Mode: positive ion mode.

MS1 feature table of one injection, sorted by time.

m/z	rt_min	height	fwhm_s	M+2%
673.641	17.24	3.9e1	5	-
699.630	17.24	1.9e1	4	-
111.016	17.24	1.1e1	8	-
510.497	17.25	6.1e1	9	-
652.664	17.25	5.0e1	7	-
716.696	17.25	3.2e1	21	-
809.859	17.25	2.6e1	8	-
468.458	17.25	2.6e1	5	-
186.149	17.25	2.5e1	4	-
493.444	17.25	2.0e1	4	-
715.697	17.25	1.5e1	5	-
591.562	17.26	5.4e1	12	-
482.455	17.26	4.3e1	7	-
712.666	17.26	3.4e1	3	-
974.802	17.26	3.1e1	5	-
530.454	17.26	2.8e1	5	-
705.135	17.26	2.7e1	3	-
726.687	17.26	2.6e1	6	-
357.256	17.26	2.3e1	6	-
1042.784	17.26	2.3e1	13	-
609.608	17.27	6.1e1	8	-
469.920	17.27	5.0e1	14	-
539.534	17.27	4.2e1	12	-
656.603	17.27	4.2e1	7	-
401.937	17.27	3.7e1	5	-
518.479	17.27	3.4e1	4	-
484.492	17.27	3.1e1	3	-
719.715	17.27	1.3e1	4	-
397.305	17.27	1.2e1	3	-
649.636	17.28	4.6e1	17	-
544.492	17.28	3.9e1	6	-
444.349	17.28	3.1e1	3	-
673.894	17.28	2.7e1	8	-
413.277	17.28	6.0e1	4	-
531.397	17.28	5.9e1	4	-
520.487	17.28	5.7e1	2	-
614.564	17.28	5.6e1	4	-
600.555	17.28	4.7e1	4	-
605.893	17.28	3.2e1	5	-
870.764	17.28	2.9e1	7	-
702.208	17.28	2.7e1	5	-
341.270	17.28	2.4e1	5	-
136.018	17.28	1.5e1	5	-
691.153	17.29	4.4e1	4	-
569.577	17.29	4.2e1	5	-
584.605	17.29	3.9e1	13	-
802.779	17.29	3.0e1	4	-
688.209	17.29	2.8e1	6	-
466.430	17.29	2.6e1	6	-
706.132	17.29	2.0e1	6	-
105.956	17.29	1.8e1	13	-
692.703	17.30	5.7e1	6	-
511.498	17.30	3.4e1	7	-
701.663	17.30	2.9e1	6	-
1006.759	17.30	2.2e1	9	-
111.022	17.30	1.1e1	4	-
678.687	17.31	5.2e1	10	-
702.684	17.31	4.7e1	5	-
129.990	17.31	4.2e1	8	-
643.591	17.31	3.7e1	4	-
464.424	17.31	2.5e1	6	-
227.961	17.31	1.2e1	4	-
520.484	17.32	5.3e1	13	-
575.403	17.32	3.6e1	5	-
1005.250	17.32	2.5e1	4	-
744.715	17.32	2.1e1	2	-
1110.762	17.32	1.1e1	2	-
581.592	17.33	6.3e1	5	-
565.543	17.33	5.9e1	4	-
617.576	17.33	4.8e1	31	-
670.618	17.33	4.5e1	11	-
730.722	17.33	1.7e1	7	-
658.622	17.34	6.4e1	7	-
686.651	17.34	5.0e1	6	-
1142.719	17.34	1.7e1	4	-
773.801	17.34	1.6e1	4	-
633.612	17.34	5.8e1	11	-
686.429	17.34	5.0e1	4	-
506.463	17.34	4.6e1	5	-
326.880	17.34	2.0e1	6	-
481.452	17.34	2.0e1	6	-
529.438	17.34	1.8e1	7	-
508.934	17.34	1.5e1	11	-
595.597	17.35	6.3e1	28	-
700.664	17.35	4.4e1	13	-
838.826	17.35	4.2e1	3	-
539.540	17.35	4.2e1	4	-
625.649	17.35	3.9e1	4	-
601.534	17.35	3.8e1	9	-
401.940	17.35	3.8e1	4	-
673.877	17.35	3.4e1	11	-
684.629	17.35	3.3e1	4	-
575.415	17.35	2.5e1	5	-
499.505	17.35	1.7e1	5	-
583.596	17.36	6.0e1	16	-
637.643	17.36	4.9e1	7	-
355.280	17.36	4.0e1	7	-
572.516	17.36	3.9e1	11	-
906.831	17.36	3.1e1	3	-
530.461	17.36	2.8e1	4	-
